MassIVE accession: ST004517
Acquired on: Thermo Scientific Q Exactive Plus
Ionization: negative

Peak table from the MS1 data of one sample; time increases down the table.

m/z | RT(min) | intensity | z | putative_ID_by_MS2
684.743 | 0.73 | 1.3e6 | - |
145.062 | 0.76 | 1.9e7 | - |
232.903 | 0.76 | 1.4e7 | - |
284.099 | 0.76 | 6.0e6 | - |
216.929 | 0.76 | 4.0e6 | - |
368.836 | 0.76 | 3.1e6 | - |
352.862 | 0.76 | 1.6e6 | - |
96.970 | 0.77 | 1.2e8 | - |
124.007 | 0.77 | 7.5e7 | 1 |
132.030 | 0.77 | 6.4e7 | 1 |
194.947 | 0.77 | 4.2e7 | - |
176.936 | 0.77 | 1.8e7 | - |
174.089 | 0.77 | 1.8e7 | 1 |
272.066 | 0.77 | 1.7e7 | 1 |
118.051 | 0.77 | 1.2e7 | - |
131.083 | 0.77 | 1.2e7 | 1 |
221.984 | 0.77 | 1.0e7 | - |
330.880 | 0.77 | 7.4e6 | - |
292.924 | 0.77 | 6.2e6 | - |
88.040 | 0.77 | 5.8e6 | - |
298.115 | 0.77 | 5.6e6 | 1 |
259.940 | 0.77 | 4.8e6 | - |
357.918 | 0.77 | 2.8e6 | - |
216.028 | 0.77 | 2.1e6 | - |
601.139 | 0.77 | 1.5e6 | 1 |
189.052 | 0.77 | 1.5e6 | - |
132.946 | 0.77 | 1.3e6 | - |
427.086 | 0.77 | 1.2e6 | - |
310.021 | 0.77 | 1.2e6 | - |
407.999 | 0.77 | 1.1e6 | - |
329.109 | 0.77 | 1.0e6 | - |
421.065 | 0.77 | 1.0e6 | - |
167.997 | 0.77 | 9.9e5 | - |
146.046 | 0.78 | 3.3e8 | 1 | C5H8NO4-
215.033 | 0.78 | 1.3e8 | 1 |
96.970 | 0.78 | 8.2e7 | - |
277.033 | 0.78 | 6.4e7 | 1 | C6H14O10P-
195.051 | 0.78 | 5.3e7 | 1 |
291.049 | 0.78 | 3.9e7 | 1 |
110.985 | 0.78 | 3.4e7 | - |
128.035 | 0.78 | 2.5e7 | 1 |
102.056 | 0.78 | 2.5e7 | - |
217.049 | 0.78 | 2.2e7 | 1 |
244.023 | 0.78 | 2.0e7 | - | C5H11NO8P-
168.981 | 0.78 | 1.1e7 | - |
208.962 | 0.78 | 8.3e6 | - |
259.013 | 0.78 | 7.8e6 | - |
326.110 | 0.78 | 7.6e6 | 1 |
279.049 | 0.78 | 7.0e6 | - | C6H16O10P-
293.065 | 0.78 | 5.4e6 | - |
281.979 | 0.78 | 4.5e6 | - |
155.002 | 0.78 | 3.3e6 | - |
286.081 | 0.78 | 3.3e6 | - |
88.988 | 0.78 | 3.2e6 | - |
286.061 | 0.78 | 3.2e6 | - |
258.039 | 0.78 | 2.8e6 | - |
354.152 | 0.78 | 2.6e6 | - |
439.086 | 0.78 | 2.4e6 | - |
412.966 | 0.78 | 2.2e6 | - |
245.044 | 0.78 | 2.2e6 | - |
246.918 | 0.78 | 2.1e6 | - |
304.071 | 0.78 | 2.1e6 | - |
344.895 | 0.78 | 2.0e6 | - |
379.956 | 0.78 | 2.0e6 | - |
328.126 | 0.78 | 1.6e6 | - |
253.057 | 0.78 | 1.6e6 | - |
377.086 | 0.78 | 1.4e6 | - |
266.005 | 0.78 | 1.4e6 | - |
176.057 | 0.78 | 1.4e6 | - |
170.902 | 0.78 | 1.3e6 | - |
175.073 | 0.78 | 1.3e6 | - |
147.043 | 0.78 | 1.3e6 | - |
209.030 | 0.78 | 1.2e6 | - |
190.952 | 0.78 | 1.2e6 | - |
441.102 | 0.78 | 1.2e6 | - |
327.094 | 0.78 | 1.1e6 | - |
331.055 | 0.78 | 1.0e6 | - |
219.979 | 0.78 | 1.0e6 | - |
227.115 | 0.78 | 1.0e6 | - |
193.036 | 0.79 | 3.7e7 | 1 |
225.062 | 0.79 | 2.9e7 | 1 |
181.072 | 0.79 | 1.2e7 | 1 |
89.024 | 0.79 | 5.9e6 | - |
185.022 | 0.79 | 4.6e6 | - |
113.025 | 0.79 | 3.6e6 | - |
203.068 | 0.79 | 2.4e6 | - |
182.997 | 0.79 | 2.3e6 | - |
197.013 | 0.79 | 2.1e6 | - |
239.078 | 0.79 | 2.0e6 | - |
143.035 | 0.79 | 1.7e6 | - |
227.078 | 0.79 | 1.6e6 | - |
87.009 | 0.79 | 1.4e6 | - |
165.041 | 0.81 | 7.2e7 | 1 | C5H9O6-
256.060 | 0.81 | 4.1e7 | 1 |
308.099 | 0.81 | 2.3e7 | 1 | C11H18NO9-
386.131 | 0.81 | 8.9e6 | 1 |
367.136 | 0.81 | 8.7e6 | 1 |
207.051 | 0.81 | 4.8e6 | 1 | C7H11O7-
161.046 | 0.81 | 4.4e6 | 1 |
406.076 | 0.81 | 3.1e6 | - |
300.040 | 0.81 | 3.0e6 | 1 |
414.126 | 0.81 | 2.7e6 | - |
139.007 | 0.81 | 2.1e6 | - |
462.093 | 0.81 | 1.4e6 | - |
353.121 | 0.81 | 1.4e6 | - |
310.079 | 0.81 | 1.3e6 | - |
267.073 | 0.81 | 1.3e6 | - |
387.115 | 0.81 | 1.2e6 | - |
416.142 | 0.81 | 1.0e6 | - |
529.190 | 0.81 | 1.0e6 | - |
179.056 | 0.82 | 1.3e8 | 1 |
318.060 | 0.82 | 3.3e7 | 1 |
266.089 | 0.82 | 3.2e7 | 1 | C9H16NO8-
283.079 | 0.82 | 3.1e7 | - |
398.131 | 0.82 | 2.2e7 | 1 |
400.147 | 0.82 | 2.2e7 | - |
135.031 | 0.82 | 1.6e7 | - |
220.083 | 0.82 | 1.2e7 | 1 | C8H14NO6-
119.035 | 0.82 | 1.0e7 | 1 |
332.076 | 0.82 | 7.3e6 | 1 |
359.120 | 0.82 | 4.5e6 | - |
357.105 | 0.82 | 4.4e6 | 1 |
356.120 | 0.82 | 4.3e6 | - |
339.141 | 0.82 | 3.5e6 | - |
345.097 | 0.82 | 3.4e6 | - |
101.024 | 0.82 | 3.4e6 | 1 |
428.141 | 0.82 | 2.9e6 | 1 |
412.110 | 0.82 | 2.5e6 | - |
242.052 | 0.82 | 2.4e6 | - |
480.114 | 0.82 | 1.9e6 | - |
131.035 | 0.82 | 1.8e6 | - |
325.126 | 0.82 | 1.8e6 | - |
100.040 | 0.82 | 1.7e6 | - |
237.062 | 0.82 | 1.5e6 | - |
395.179 | 0.82 | 1.4e6 | - |
223.046 | 0.82 | 1.4e6 | - |
172.008 | 0.82 | 1.4e6 | - |
160.062 | 0.82 | 1.2e6 | - |
177.041 | 0.83 | 5.6e7 | 1 |
149.046 | 0.83 | 1.7e7 | 1 |
89.025 | 0.83 | 7.5e6 | - |
333.096 | 0.83 | 6.8e6 | 1 |
149.009 | 0.83 | 6.3e6 | - | C4H5O6-
209.067 | 0.83 | 4.8e6 | - |
87.009 | 0.83 | 4.7e6 | 1 |
163.025 | 0.83 | 3.0e6 | - |
370.136 | 0.83 | 2.2e6 | - |
189.063 | 0.83 | 2.1e6 | - |
275.018 | 0.83 | 1.9e6 | - |
355.089 | 0.83 | 1.5e6 | - |
217.083 | 0.83 | 1.5e6 | - |
159.030 | 0.83 | 1.1e6 | - |
275.089 | 0.83 | 1.1e6 | - |
133.014 | 0.84 | 1.9e8 | 1 | C4H5O5-
191.020 | 0.84 | 4.8e7 | 1 | Citric acid, C6H8O7 [M-H]-
147.030 | 0.84 | 3.8e7 | 1 | C5H7O5-
155.010 | 0.84 | 3.4e7 | 1 | C5H3N2O4-
111.020 | 0.84 | 3.1e7 | 1 |
115.004 | 0.84 | 1.3e7 | - |
202.072 | 0.84 | 8.4e6 | 1 | C8H12NO5-
129.020 | 0.84 | 7.9e6 | 1 |
180.067 | 0.84 | 6.9e6 | - |
167.021 | 0.84 | 5.0e6 | - |
287.046 | 0.84 | 3.3e6 | - |
148.044 | 0.84 | 3.2e6 | - |
307.044 | 0.84 | 3.1e6 | - |
214.018 | 0.84 | 3.0e6 | - |
292.104 | 0.84 | 2.9e6 | - |
495.184 | 0.84 | 2.8e6 | - |
290.089 | 0.84 | 2.8e6 | - |
354.105 | 0.84 | 2.7e6 | - |
205.036 | 0.84 | 2.5e6 | - |
152.030 | 0.84 | 2.3e6 | - |
190.018 | 0.84 | 2.2e6 | - |
251.078 | 0.84 | 2.2e6 | - |
116.072 | 0.84 | 1.9e6 | - |
166.018 | 0.84 | 1.9e6 | - |
137.036 | 0.84 | 1.8e6 | - |
260.024 | 0.84 | 1.6e6 | - |
243.063 | 0.84 | 1.6e6 | - |
515.126 | 0.84 | 1.6e6 | - |
229.083 | 0.84 | 1.4e6 | - |
215.104 | 0.84 | 1.4e6 | - |
353.073 | 0.84 | 1.3e6 | - |
335.062 | 0.84 | 1.3e6 | - |
174.041 | 0.84 | 1.3e6 | - |
360.130 | 0.84 | 1.3e6 | - |
317.056 | 0.84 | 1.3e6 | - |
319.115 | 0.84 | 1.2e6 | - |
249.003 | 0.84 | 1.1e6 | - |
164.065 | 0.84 | 1.1e6 | - |
243.099 | 0.84 | 1.1e6 | - |
307.068 | 0.84 | 1.1e6 | - |
388.039 | 0.84 | 9.9e5 | - |
369.104 | 0.84 | 9.9e5 | - |
188.057 | 0.86 | 8.5e6 | 1 | N-acetyl-dl-glutamic acid, C7H11NO5 [M-H]-
103.004 | 0.86 | 3.0e6 | - |
182.046 | 0.86 | 1.5e6 | - |
145.014 | 0.86 | 1.3e6 | - |
146.046 | 0.87 | 1.6e7 | - |
269.088 | 0.88 | 1.4e7 | 1 | C9H17O9-
310.115 | 0.88 | 1.1e7 | 1 | C11H20NO9-
187.002 | 0.88 | 1.7e6 | - |
89.025 | 0.89 | 1.8e8 | 1 |
133.051 | 0.89 | 1.4e8 | 1 |
175.025 | 0.89 | 1.1e8 | 1 |
157.014 | 0.89 | 2.0e7 | 1 |
354.141 | 0.89 | 4.5e6 | 1 |
313.114 | 0.89 | 2.5e6 | 1 |
231.028 | 0.89 | 2.4e6 | - | C5H12O8P-
217.012 | 0.89 | 2.3e6 | 1 |
261.039 | 0.89 | 1.3e6 | 1 |
182.994 | 0.89 | 1.2e6 | - | C7H3O6-
187.025 | 0.91 | 1.8e6 | - |
130.088 | 0.92 | 1.3e6 | - |
117.019 | 0.93 | 6.3e7 | 1 |
338.110 | 0.93 | 1.2e6 | 1 | C12H20NO10-
125.036 | 0.95 | 1.1e6 | - |
99.009 | 0.95 | 1.0e6 | - |
323.038 | 0.98 | 2.2e6 | 1 | C10H15N2O6S2-
89.025 | 1.04 | 1.7e7 | - |
164.072 | 1.04 | 1.3e6 | 1 | Phenylalanine, C9H11NO2 [M-H]-
146.046 | 1.06 | 1.9e6 | - |
133.014 | 1.23 | 1.3e7 | 1 |
115.004 | 1.23 | 9.9e5 | - |
88.988 | 1.25 | 1.7e6 | 1 |
191.020 | 1.26 | 3.8e7 | 1 | Citric acid, C6H8O7 [M-H]-
135.031 | 1.26 | 2.1e7 | 1 |
111.020 | 1.26 | 1.7e7 | 1 |
163.061 | 1.26 | 1.7e7 | 1 |
128.035 | 1.26 | 1.2e7 | 1 |
90.028 | 1.26 | 1.1e7 | - |
202.072 | 1.26 | 8.8e6 | 1 | C8H12NO5-
167.021 | 1.26 | 6.3e6 | 1 | Uric acid, C5H4N4O3 [M-H]-
152.030 | 1.26 | 5.7e6 | 1 |
148.033 | 1.26 | 4.1e6 | 1 |
281.027 | 1.26 | 3.9e6 | - |
155.046 | 1.26 | 3.6e6 | 1 |
290.088 | 1.26 | 2.4e6 | 1 | C11H16NO8-
307.044 | 1.26 | 2.2e6 | - |
225.063 | 1.26 | 2.1e6 | - |
103.004 | 1.26 | 2.0e6 | - |
241.058 | 1.26 | 1.9e6 | - |
251.078 | 1.26 | 1.8e6 | 1 | C9H15O8-
174.041 | 1.26 | 1.6e6 | - |
152.023 | 1.26 | 1.6e6 | - |
161.046 | 1.26 | 1.4e6 | 1 |
101.024 | 1.26 | 1.4e6 | - |
148.044 | 1.26 | 1.4e6 | - |
179.056 | 1.26 | 1.3e6 | - |
333.096 | 1.26 | 1.3e6 | - |
229.083 | 1.26 | 1.3e6 | - |
139.051 | 1.26 | 1.3e6 | - |
172.062 | 1.26 | 1.2e6 | - | C7H10NO4-
103.040 | 1.26 | 1.2e6 | - |
292.104 | 1.26 | 1.2e6 | 1 |
145.014 | 1.26 | 1.2e6 | - |
177.041 | 1.26 | 1.1e6 | 1 |
87.009 | 1.26 | 1.0e6 | - |
317.009 | 1.26 | 1.0e6 | - |
89.024 | 1.28 | 3.4e8 | 1 |
133.051 | 1.28 | 2.5e8 | 1 |
285.084 | 1.28 | 1.1e7 | 1 | C10H13N4O6-
267.109 | 1.28 | 3.1e6 | 1 |
122.025 | 1.28 | 1.6e6 | 1 |
243.099 | 1.28 | 1.2e6 | 1 | C10H15N2O5-
188.057 | 1.32 | 1.8e7 | 1 | N-acetyl-dl-glutamic acid, C7H11NO5 [M-H]-
205.036 | 1.33 | 2.0e6 | 1 | C7H9O7-
159.067 | 1.34 | 2.3e6 | 1 | C7H11O4-
180.067 | 1.35 | 2.5e7 | 1 |
115.004 | 1.35 | 9.7e5 | - |
157.014 | 1.39 | 7.8e6 | - |
495.184 | 1.39 | 2.0e6 | 1 |
115.004 | 1.41 | 4.5e6 | 1 |
214.018 | 1.41 | 2.3e6 | 1 |
175.025 | 1.45 | 9.5e7 | 1 |
157.014 | 1.45 | 1.7e7 | 1 |
292.104 | 1.46 | 2.7e6 | 1 |
117.019 | 1.47 | 8.5e7 | 1 |
99.009 | 1.47 | 1.5e6 | 1 | C4H3O3-
287.046 | 1.50 | 5.3e6 | 1 |
103.040 | 1.53 | 1.5e6 | 1 |
89.025 | 1.54 | 5.2e6 | - |
89.025 | 1.57 | 4.8e6 | - |
130.088 | 1.60 | 5.1e6 | - |
161.046 | 1.61 | 3.4e6 | 1 | C6H9O5-
323.038 | 1.61 | 1.8e6 | 1 | C10H15N2O6S2-
125.036 | 1.64 | 5.1e6 | 1 |
89.025 | 1.67 | 4.1e6 | - |
180.053 | 1.72 | 1.0e6 | 1 |
182.046 | 1.74 | 1.1e6 | 1 |
103.040 | 1.81 | 1.4e6 | - |
163.062 | 1.81 | 1.2e6 | - |
89.025 | 1.82 | 3.3e6 | - |
89.025 | 1.84 | 3.2e6 | - |
163.062 | 1.85 | 1.5e6 | 1 |
103.040 | 1.88 | 2.5e6 | - |
103.040 | 1.92 | 3.2e6 | 1 |
89.025 | 2.00 | 2.9e6 | - |
147.067 | 2.09 | 8.7e6 | 1 | C6H11O4-
147.067 | 2.11 | 9.7e6 | 1 | C6H11O4-
131.035 | 2.21 | 3.4e6 | 1 |
89.025 | 2.25 | 2.5e6 | - |
165.042 | 2.37 | 9.8e5 | - |
164.072 | 2.39 | 2.2e6 | - |
165.042 | 2.41 | 1.1e6 | 1 |
115.040 | 2.47 | 1.2e6 | 1 |
164.072 | 2.50 | 5.2e6 | - | C9H10NO2-
164.072 | 2.53 | 5.6e6 | - | C9H10NO2-
89.025 | 2.54 | 2.5e6 | - |
164.072 | 2.60 | 8.1e6 | - | C9H10NO2-
89.025 | 2.67 | 2.5e6 | - |
164.072 | 2.69 | 1.4e7 | 1 |
89.025 | 2.77 | 2.3e6 | - |
89.025 | 2.90 | 2.0e6 | - |
89.025 | 2.97 | 2.2e6 | - |
89.025 | 3.01 | 2.1e6 | - |
89.025 | 3.05 | 2.1e6 | - |
131.035 | 3.08 | 2.8e6 | 1 |
89.025 | 3.13 | 1.9e6 | - |
187.109 | 3.20 | 9.9e5 | 1 |
89.025 | 3.24 | 1.8e6 | - |
89.025 | 3.26 | 2.1e6 | - |
218.104 | 3.39 | 9.7e6 | 1 |
281.100 | 3.39 | 9.8e5 | 1 | C9H17N2O8-
89.025 | 3.47 | 1.7e6 | - |
207.088 | 3.50 | 1.6e6 | 1 |
89.025 | 3.51 | 2.0e6 | - |
89.025 | 3.58 | 2.0e6 | - |
89.025 | 3.71 | 2.0e6 | - |
89.025 | 3.75 | 1.8e6 | - |
323.038 | 3.77 | 7.6e6 | 1 | C10H15N2O6S2-
89.025 | 3.86 | 1.6e6 | - |
117.056 | 3.90 | 2.1e6 | - |
89.025 | 3.91 | 1.8e6 | - |
89.025 | 4.00 | 2.0e6 | - |
206.046 | 4.03 | 2.3e6 | 1 |
117.056 | 4.04 | 5.0e6 | 1 |
117.056 | 4.13 | 1.7e7 | 1 |
149.028 | 4.13 | 9.8e5 | - |
118.059 | 4.14 | 1.0e6 | 1 |
89.025 | 4.15 | 2.0e6 | - |
145.051 | 4.20 | 1.3e6 | 1 |
149.028 | 4.22 | 2.8e6 | 1 |
89.025 | 4.23 | 1.8e6 | - |
291.088 | 4.24 | 1.8e6 | 1 |
89.025 | 4.25 | 1.6e6 | - |
89.025 | 4.32 | 1.8e6 | - |
161.082 | 4.38 | 2.4e6 | - |
227.057 | 4.44 | 1.1e6 | 1 |
407.173 | 4.53 | 1.4e6 | 1 | C22H23N4O4-
203.083 | 4.54 | 1.7e7 | 1 |
89.025 | 4.54 | 1.9e6 | - |
251.114 | 4.55 | 4.9e6 | 1 |
181.051 | 4.57 | 2.5e7 | 1 |
227.141 | 4.58 | 2.6e6 | 1 | C11H19N2O3-
279.048 | 4.61 | 3.0e6 | 1 | C9H15N2O4S2-
89.025 | 4.69 | 1.7e6 | - |
89.025 | 4.84 | 1.6e6 | - |
89.025 | 4.87 | 1.7e6 | - |
209.094 | 4.91 | 1.1e6 | 1 | C10H13N2O3-
89.025 | 4.95 | 1.7e6 | - |
129.056 | 4.97 | 4.7e6 | 1 |
89.025 | 4.97 | 1.7e6 | - |
291.088 | 5.02 | 2.4e6 | 1 |
89.025 | 5.09 | 1.7e6 | - |
137.025 | 5.13 | 2.7e6 | 1 |
295.140 | 5.14 | 5.0e6 | 1 |
89.025 | 5.16 | 1.6e6 | - |
89.025 | 5.23 | 1.6e6 | - |
161.082 | 5.27 | 9.9e5 | 1 |
89.025 | 5.30 | 1.6e6 | - |
206.046 | 5.34 | 1.6e6 | 1 |
89.025 | 5.41 | 1.7e6 | - |
181.051 | 5.44 | 4.1e6 | 1 |
405.225 | 5.47 | 2.8e6 | 1 |
165.020 | 5.47 | 1.1e6 | - |
129.056 | 5.49 | 5.1e6 | 1 |
165.020 | 5.55 | 2.6e6 | - |
339.167 | 5.59 | 5.3e6 | 1 |
268.135 | 5.60 | 4.3e6 | 1 |
178.051 | 5.60 | 1.8e6 | 1 |
89.025 | 5.60 | 1.8e6 | - |
223.062 | 5.62 | 3.9e6 | 1 |
263.104 | 5.65 | 1.0e6 | 1 | Phenylacetylglutamine, C13H16N2O4 [M-H]-
165.020 | 5.66 | 1.3e7 | 1 |
121.030 | 5.67 | 2.2e6 | 1 |
470.045 | 5.73 | 4.5e6 | 1 |
309.099 | 5.77 | 9.6e5 | 1 |
426.055 | 5.86 | 1.8e6 | 1 |
89.024 | 5.88 | 1.4e6 | - |
131.071 | 5.91 | 2.2e6 | - |
421.137 | 5.91 | 1.2e6 | 1 |
322.043 | 5.93 | 1.1e6 | 1 |
383.193 | 5.98 | 4.9e6 | 1 |
285.171 | 6.00 | 2.1e6 | 1 |
427.191 | 6.01 | 1.3e6 | 1 |
429.207 | 6.05 | 2.0e6 | 1 |
89.025 | 6.06 | 1.6e6 | - |
400.140 | 6.06 | 1.3e6 | 1 |
